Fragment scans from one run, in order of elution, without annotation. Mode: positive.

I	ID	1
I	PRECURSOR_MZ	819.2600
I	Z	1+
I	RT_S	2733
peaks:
194.9787 6.3
463.2441 48.4
481.2667 5.6
505.2460 7.1
548.3010 24.0
549.4291 7.6
563.3053 5.0
564.2836 4.1
575.6124 10.1
601.5398 73.2
602.5303 100.0
625.6025 9.2
633.6171 7.5
634.6694 20.1
647.5610 90.6
654.1888 4.4
677.6985 16.0
678.5341 7.6
758.5831 5.9
759.5745 6.5
773.6432 5.0
775.6699 17.7
776.5571 6.4
800.7942 12.6
801.6935 18.5

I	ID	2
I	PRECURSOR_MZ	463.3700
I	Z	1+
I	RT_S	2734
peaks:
99.1141 21.2
141.0402 36.3
142.0657 35.0
143.0761 7.1
149.0730 8.4
155.0838 25.6
157.1068 8.3
182.9714 4.4
277.0536 5.8
289.0461 17.2
290.1937 49.3
291.1389 35.6
295.2009 10.7
303.2614 10.5
304.1794 26.4
305.1611 43.8
307.1662 11.6
308.2092 23.3
309.2453 18.7
321.2053 4.1
322.2020 12.5
323.1941 18.7
333.0897 22.0
351.1271 52.7
400.3225 5.3
403.3519 4.8
405.2458 6.3
418.4071 4.4
445.3111 50.0
446.1600 100.0
447.1440 4.3

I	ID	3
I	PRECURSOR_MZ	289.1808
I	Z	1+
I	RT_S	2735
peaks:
106.0603 33.3
107.1434 11.7
123.1502 4.0
171.1791 5.1
191.1236 4.5
199.2193 5.2
202.9831 5.3
215.1501 4.7
219.1849 5.3
225.0947 9.9
226.1315 6.8
226.9852 5.1
228.2313 11.8
228.9627 8.2
243.2075 8.1
244.2089 7.6
245.0352 4.5
246.1200 9.0
247.1838 7.7
253.0832 4.9
261.3279 4.1
271.1263 100.0
272.2092 13.5

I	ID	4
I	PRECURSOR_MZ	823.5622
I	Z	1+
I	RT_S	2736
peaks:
102.0915 5.7
104.1073 41.4
120.9665 16.0
184.0733 78.2
185.0772 10.7
206.0553 4.9
222.0141 39.6
230.1729 4.0
246.9068 6.6
305.9806 100.0
341.3049 4.8
466.2310 4.1
646.4635 6.9
819.0363 4.8

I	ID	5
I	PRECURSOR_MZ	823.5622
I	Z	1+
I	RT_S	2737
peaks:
184.0377 15.0
222.0150 27.6
289.9714 6.1
305.9601 76.7
306.9712 10.4
341.2767 8.8
385.2770 28.5
497.3456 6.0
605.2963 10.7
623.5408 6.0
624.6370 16.4
628.4962 19.3
629.1854 19.2
630.0959 12.2
638.4949 52.1
651.5955 12.8
673.5779 5.3
682.7661 7.9
693.6167 5.2
705.6505 13.2
706.5680 7.9
721.6335 17.7
722.4988 12.9
742.6686 7.9
747.3680 8.7
760.3729 7.4
762.7417 5.4
763.7827 16.7
764.5840 16.9
765.5143 8.3
773.6561 7.0
778.5553 25.6
787.6609 27.6
788.6678 9.8
805.5443 100.0
806.6211 56.3

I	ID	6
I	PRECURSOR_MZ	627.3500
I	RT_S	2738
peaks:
131.0516 7.6
145.1733 7.8
171.0834 5.5
187.1411 6.3
194.8962 5.7
197.1451 8.6
203.1983 17.6
239.2080 7.7
269.2054 7.8
291.2754 6.7
309.3186 5.3
313.2905 19.8
314.1860 12.6
339.2434 67.3
340.2876 52.4
341.3549 100.0
342.4179 20.7
343.2768 9.4
345.3661 8.9
371.3069 15.4
394.3703 6.5
432.0537 11.4
453.7238 6.3
469.5030 5.4
520.5889 8.3
522.2844 15.7
535.1391 7.4
551.5249 6.8
553.6434 8.6
564.4616 22.5
567.3704 8.1
571.4088 6.8
582.4360 7.8
608.6137 6.8
609.5011 29.3
610.3479 7.3

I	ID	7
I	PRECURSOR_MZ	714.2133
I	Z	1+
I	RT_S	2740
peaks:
155.0017 23.8
205.2160 9.3
211.0697 21.5
265.2041 37.4
266.2589 6.0
285.2929 7.5
303.3643 25.0
313.3038 4.3
355.0687 56.2
371.0702 77.8
375.2194 43.5
376.2495 10.8
393.2942 45.3
394.3512 14.8
401.3346 11.5
402.3653 7.7
419.2886 14.2
420.1986 4.3
429.2322 9.7
445.2032 4.4
449.2883 14.8
450.4426 6.5
457.3848 12.8
475.3745 6.1
504.9687 4.9
507.1882 6.7
519.2122 4.2
577.5312 81.8
578.5091 37.0
615.7060 6.2
656.4773 6.1
669.3971 100.0
670.7241 4.6
677.8163 5.3
695.9037 7.9
696.6880 15.1

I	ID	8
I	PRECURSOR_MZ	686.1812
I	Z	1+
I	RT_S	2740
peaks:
149.0450 9.6
221.0846 4.9
223.0637 21.9
225.0427 12.6
281.0511 15.5
285.0099 29.1
299.0620 28.7
341.0186 12.5
343.0171 6.5
355.0702 100.0
356.0723 4.2
357.0695 5.0
359.0293 21.8
360.0322 5.2
361.0273 12.6
429.0894 8.3
431.0898 4.6

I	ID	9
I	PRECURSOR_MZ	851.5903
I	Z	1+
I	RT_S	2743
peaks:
324.2563 27.0
385.2653 18.0
496.3877 4.5
566.3112 24.3
607.5372 100.0
608.3262 5.6
806.5907 28.8
851.5905 75.6

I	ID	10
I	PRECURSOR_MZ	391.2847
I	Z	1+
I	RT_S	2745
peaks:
71.0923 11.0
113.1033 34.8
148.9949 100.0
167.0244 22.2
260.3177 4.1
261.1027 18.2
279.1383 98.5
373.3091 5.5

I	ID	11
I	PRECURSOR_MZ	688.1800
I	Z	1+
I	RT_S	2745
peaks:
149.0446 5.1
155.0108 11.9
184.0741 9.0
211.0361 6.1
223.0637 30.5
224.0637 6.2
225.0451 15.2
226.0428 4.4
281.0512 23.8
282.0525 6.2
283.0483 15.3
285.0099 34.1
286.0115 8.8
287.0070 21.2
299.0624 29.9
300.0638 12.2
301.0585 14.3
343.0153 8.3
355.0698 80.7
356.0707 42.4
357.0680 100.0
359.0299 10.5
360.0284 5.6
361.0258 16.5
431.0894 10.8

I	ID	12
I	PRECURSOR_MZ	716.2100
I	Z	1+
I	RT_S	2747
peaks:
183.9847 64.7
279.1510 6.0
283.0559 5.8
299.0331 5.1
305.3201 12.2
353.3059 10.2
354.9790 47.6
356.2119 42.4
357.1324 51.4
371.1618 57.1
372.1476 33.2
373.0760 100.0
375.0501 5.2
393.2768 8.5
395.3229 5.9
431.0846 9.9
447.2711 12.9
521.2043 8.8
531.5443 6.2
551.3802 5.0
573.4001 6.4
575.7672 5.8
579.2953 16.5
609.4332 9.7
615.0665 7.8
617.5396 13.9
640.7806 4.9
641.4915 5.6
653.2646 15.6
656.5970 14.1
657.5668 15.6
670.4557 10.0
671.3885 25.5
697.7867 21.6
698.6058 35.7
699.5577 17.9

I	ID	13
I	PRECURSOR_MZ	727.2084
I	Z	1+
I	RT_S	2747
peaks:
120.9663 8.9
146.9818 100.0
184.0732 26.7
521.4559 26.9
522.4594 21.8
543.4385 36.9
544.4402 32.0
607.5638 18.2
629.5503 7.9
667.4260 10.8
668.4316 6.0

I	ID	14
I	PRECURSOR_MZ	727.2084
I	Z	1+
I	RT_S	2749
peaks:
184.0456 4.2
543.5281 14.2
544.4646 9.8
607.6611 7.3
629.5159 41.4
667.4341 100.0
668.4430 69.9
669.3542 4.4
682.4862 14.3
709.6334 4.6

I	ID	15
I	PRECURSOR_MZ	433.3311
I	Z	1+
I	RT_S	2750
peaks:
98.9843 100.0
149.0233 45.5
208.9529 13.3
210.9502 17.6

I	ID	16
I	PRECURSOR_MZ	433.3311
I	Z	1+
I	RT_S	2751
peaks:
85.1138 27.5
99.1070 14.5
127.0653 59.0
141.0646 61.5
148.9648 19.2
210.9047 5.4
275.0805 100.0
289.0650 91.8
293.1635 23.0
307.2008 24.3
318.9214 4.6
320.9149 36.6
322.8861 24.4
415.3618 13.6
416.3197 6.7

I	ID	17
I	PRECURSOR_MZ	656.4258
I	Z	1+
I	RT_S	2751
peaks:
443.1771 19.3
499.2397 100.0
555.3022 14.6

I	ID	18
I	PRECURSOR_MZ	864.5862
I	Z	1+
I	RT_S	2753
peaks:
258.0887 16.2
355.0650 14.3
371.1287 8.0
385.3129 10.6
401.3354 8.0
415.1597 13.3
429.1290 11.1
431.0191 14.4
503.4066 8.5
505.3566 12.3
522.8142 9.9
601.6382 12.0
607.5880 29.9
608.4009 15.8
625.8953 8.4
629.7003 8.1
653.2959 11.6
679.6282 79.7
723.7336 10.5
724.6731 100.0
728.4441 26.5
750.6710 7.8
763.6364 34.9
766.7413 8.6
776.5892 11.0
777.6223 11.8
779.6217 17.4
783.7629 8.4
784.8724 16.7
790.6321 9.1
801.2911 67.6
805.9274 16.6
806.6636 8.7
832.5930 76.9
846.1144 21.0
846.7413 53.9

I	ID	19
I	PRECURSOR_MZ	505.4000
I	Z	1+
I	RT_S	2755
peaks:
123.1067 5.6
153.0958 5.1
193.0590 12.5
197.1546 5.7
207.0882 8.3
221.1728 8.1
269.3028 6.0
277.2289 10.9
281.0342 33.3
283.1026 46.9
284.1668 5.3
293.3546 7.6
307.1657 10.8
311.3302 5.2
341.0226 6.8
343.0811 15.8
347.2836 10.1
393.3351 10.5
401.2697 6.0
416.0217 7.3
417.1148 32.9
428.3301 4.9
442.3574 6.9
445.4671 17.5
447.4347 27.4
458.6974 6.3
459.4915 14.9
460.4242 100.0
461.3574 6.6
464.6802 5.4
469.4254 30.2
486.5753 21.3
487.4013 82.4
488.5338 42.6
489.2649 21.4
496.9634 29.3

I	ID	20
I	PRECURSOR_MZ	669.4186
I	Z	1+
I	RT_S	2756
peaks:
197.1152 5.8
283.1991 4.4
387.2681 4.6
414.9577 6.2
416.0395 8.1
431.1749 11.4
431.9788 57.6
473.3485 5.8
474.0791 8.1
484.4089 12.5
503.3813 7.4
504.1811 47.1
520.8297 4.6
522.2419 13.9
539.4070 4.3
544.5236 9.1
545.4727 11.9
557.2392 6.7
562.8701 16.1
564.0678 100.0
571.5194 19.7
581.9927 4.3
587.5730 5.1
588.5757 8.6
605.5051 8.7
606.5699 10.4
609.4677 12.1
610.5099 5.2
611.5059 21.9
613.2657 49.7
621.6126 5.0
623.4516 6.5
624.4370 31.2
650.6497 14.4
651.4761 19.1

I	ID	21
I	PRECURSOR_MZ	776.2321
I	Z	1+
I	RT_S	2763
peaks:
184.0136 50.9
223.0982 7.2
267.0294 5.3
281.0777 25.8
297.1257 6.6
341.0350 4.5
355.0743 21.5
371.1519 38.6
387.3513 4.9
389.0194 8.0
390.3680 9.2
429.1319 25.0
445.1798 14.3
503.0874 50.8
519.1840 17.0
550.6888 8.0
551.6194 4.6
591.5928 13.0
593.4547 8.2
603.6394 6.8
604.6271 4.8
635.6367 7.1
678.6605 4.7
716.9539 7.6
717.5975 35.1
718.5109 5.1
739.7440 6.9
741.1140 100.0
757.7195 7.0
758.6407 49.7

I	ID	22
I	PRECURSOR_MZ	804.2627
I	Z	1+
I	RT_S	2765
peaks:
184.0056 100.0
267.0218 4.3
281.0268 18.2
297.0342 5.2
355.0904 16.5
361.3505 10.0
371.1235 23.5
387.3291 10.1
418.3950 10.0
429.1043 19.0
444.3305 31.9
445.2106 15.4
503.1103 44.2
519.3000 6.0
605.5530 8.6
609.5796 5.4
619.6339 16.6
631.5897 5.4
663.5948 4.7
717.5569 4.4
741.1213 29.8
743.5378 7.1
744.5892 6.9
745.6195 5.3
785.6859 13.2
786.6501 43.0

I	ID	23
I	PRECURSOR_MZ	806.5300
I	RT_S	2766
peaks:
183.9971 14.0
194.9200 14.7
373.1593 4.7
505.1132 7.6
515.5171 6.8
533.4906 18.3
589.6100 19.2
607.5289 100.0
621.4939 13.6
625.6431 12.2
665.5706 6.9
687.5555 12.0
694.5743 6.5
705.5719 18.3
719.5020 4.7
743.0126 13.5
788.5359 38.6

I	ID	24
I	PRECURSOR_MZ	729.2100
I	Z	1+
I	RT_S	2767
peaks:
184.0161 100.0
185.0074 8.9
545.6180 5.5
630.6284 21.6
631.5746 11.3
668.5815 8.1
669.5914 30.5
670.6082 8.8
711.6720 7.2

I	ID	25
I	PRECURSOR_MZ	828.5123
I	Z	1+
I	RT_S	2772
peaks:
221.9083 60.4
487.2449 4.6
588.3049 14.1
607.4955 11.8
629.5767 9.5
727.4801 100.0
728.5271 10.0
810.5570 5.7

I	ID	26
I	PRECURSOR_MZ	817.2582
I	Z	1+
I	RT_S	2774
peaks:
184.0814 9.1
198.9363 10.5
456.2401 9.3
489.3004 9.7
510.3133 6.6
545.5546 6.8
546.4553 19.3
599.6476 15.0
600.5925 38.7
625.7846 14.1
630.6272 13.3
631.6454 41.2
632.5535 100.0
634.8231 7.1
645.5425 29.4
671.8015 7.8
686.5367 6.8
687.7411 26.1
688.5824 19.1
693.6151 8.2
715.6324 7.3
719.4025 22.1
723.7611 7.1
730.6217 11.8
742.5933 8.1
744.5695 8.8
757.4753 44.4
758.5212 12.7
759.5652 13.2
760.5068 12.4
770.7607 6.9
771.5950 7.4
781.5988 7.7
798.8074 52.5
799.6622 69.6
800.6499 13.6

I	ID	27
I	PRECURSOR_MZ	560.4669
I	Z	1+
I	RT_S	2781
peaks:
207.2249 4.1
251.1568 4.2
461.3940 100.0
497.4130 16.8
500.4540 6.7
502.4819 4.0
515.4216 17.2
525.3071 7.0
542.4793 25.3
543.5006 12.2

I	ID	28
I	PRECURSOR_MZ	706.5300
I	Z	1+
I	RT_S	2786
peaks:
184.0735 100.0
185.0772 26.5
186.0779 11.6

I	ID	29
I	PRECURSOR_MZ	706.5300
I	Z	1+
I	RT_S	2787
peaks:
184.0177 100.0
184.9951 34.3
186.0312 13.0

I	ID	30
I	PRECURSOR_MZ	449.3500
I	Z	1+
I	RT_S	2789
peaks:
85.0795 23.5
141.0764 68.5
142.0534 47.3
143.1250 16.4
148.9732 12.1
150.0175 8.5
151.0416 4.0
289.1038 51.1
290.1251 100.0
291.0981 91.6
308.2657 22.6
309.1976 21.3
313.3440 16.6
361.3873 6.2
389.3321 5.3
391.3344 4.7
393.1743 7.6
403.3836 5.0
404.2726 8.9
431.3959 26.7
432.4531 4.8
433.1446 4.9

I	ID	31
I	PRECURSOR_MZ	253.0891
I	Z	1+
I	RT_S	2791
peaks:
59.0871 47.2
123.0802 6.2
125.1597 5.6
153.0981 4.6
155.1078 4.9
163.0856 4.4
169.1004 7.7
183.0919 4.4
192.9200 19.5
194.9833 74.0
196.1137 5.2
197.1043 12.2
207.2021 11.8
211.0289 100.0
217.1895 29.1
225.1314 5.2
235.0988 95.9
236.2045 5.2

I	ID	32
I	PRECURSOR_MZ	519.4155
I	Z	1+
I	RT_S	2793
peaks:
137.0913 5.2
195.0881 4.0
280.6927 5.1
293.1175 4.2
297.1808 6.1
299.2101 6.3
310.2094 5.5
341.1050 6.2
375.3604 5.6
385.1593 6.4
387.1340 7.5
388.1987 4.0
393.3595 9.3
415.0932 13.2
421.3702 4.2
445.2575 4.7
455.4414 9.8
456.3814 16.2
459.1988 8.1
460.5412 8.6
461.2647 4.5
463.3853 7.0
473.3986 11.2
474.3701 36.1
500.4066 15.3
501.4763 100.0
502.8670 29.4
503.6096 6.7

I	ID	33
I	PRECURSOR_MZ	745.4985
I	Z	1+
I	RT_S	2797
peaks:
194.9103 100.0
489.3336 4.1
551.5307 78.0
573.5043 47.8
591.5341 7.5

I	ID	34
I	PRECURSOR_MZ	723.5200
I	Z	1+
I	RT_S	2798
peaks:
115.1358 5.1
146.9816 8.0
148.9974 7.3
173.8090 4.9
184.0732 63.9
185.0768 13.7
186.0788 6.1
209.0251 4.4
306.7558 4.9
383.1759 4.9
453.5442 4.5
497.9546 5.9
537.6602 4.5
540.4743 100.0
638.0700 4.5
664.4677 35.6

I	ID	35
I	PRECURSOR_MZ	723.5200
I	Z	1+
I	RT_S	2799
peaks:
184.0568 6.8
364.2480 5.6
552.5361 10.3
597.6061 16.5
625.6906 5.7
664.5188 100.0
705.6082 15.5
706.6543 6.6

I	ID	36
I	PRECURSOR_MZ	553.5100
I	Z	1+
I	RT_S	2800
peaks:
123.0955 13.6
124.1317 6.3
125.1121 5.6
137.0865 10.9
138.0882 4.5
151.1303 5.5
152.1869 4.3
165.1495 4.4
221.1732 9.1
222.1739 9.1
239.1957 86.8
240.1761 100.0
241.1978 20.5
313.1612 16.1
535.5607 4.7

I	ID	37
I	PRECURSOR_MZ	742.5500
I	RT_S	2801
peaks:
184.0061 26.7
213.0401 5.4
337.3748 4.7
379.2364 6.0
405.7785 4.2
487.2533 4.4
515.5375 4.4
566.8733 6.5
570.5255 5.8
585.5120 4.9
599.6719 4.2
601.5392 64.2
602.6510 7.8
627.5298 8.6
640.5510 6.6
641.6132 5.5
644.6537 4.4
649.4960 32.7
679.6252 10.4
682.6281 5.2
683.4873 68.3
696.4683 25.3
697.5408 100.0
723.9276 7.0
724.5997 34.1
725.4985 12.2

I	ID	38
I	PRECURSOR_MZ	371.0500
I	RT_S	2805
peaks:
128.9826 8.6
146.9634 9.8
194.9703 22.8
241.1746 10.1
259.1275 30.4
295.0001 10.3
310.9469 10.0
325.2351 7.5
328.9867 100.0
352.3436 4.7
353.0718 25.8
355.0829 37.5

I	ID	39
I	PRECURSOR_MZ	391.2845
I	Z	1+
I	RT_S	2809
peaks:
71.0987 12.8
113.0198 37.3
148.9455 97.8
166.9568 20.5
261.0957 23.6
279.1037 100.0
373.2976 8.3

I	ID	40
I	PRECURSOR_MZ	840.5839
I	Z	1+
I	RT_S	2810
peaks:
258.0745 10.1
583.6296 12.1
655.5893 100.0
822.6893 5.5

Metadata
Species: Mus musculus
Instrument: LTQ Orbitrap Velos
Run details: method: lipidomics LC-MS/MS positive mode, LTQ Orbitrap Velos; time: 4 days; material: lung
Dataset: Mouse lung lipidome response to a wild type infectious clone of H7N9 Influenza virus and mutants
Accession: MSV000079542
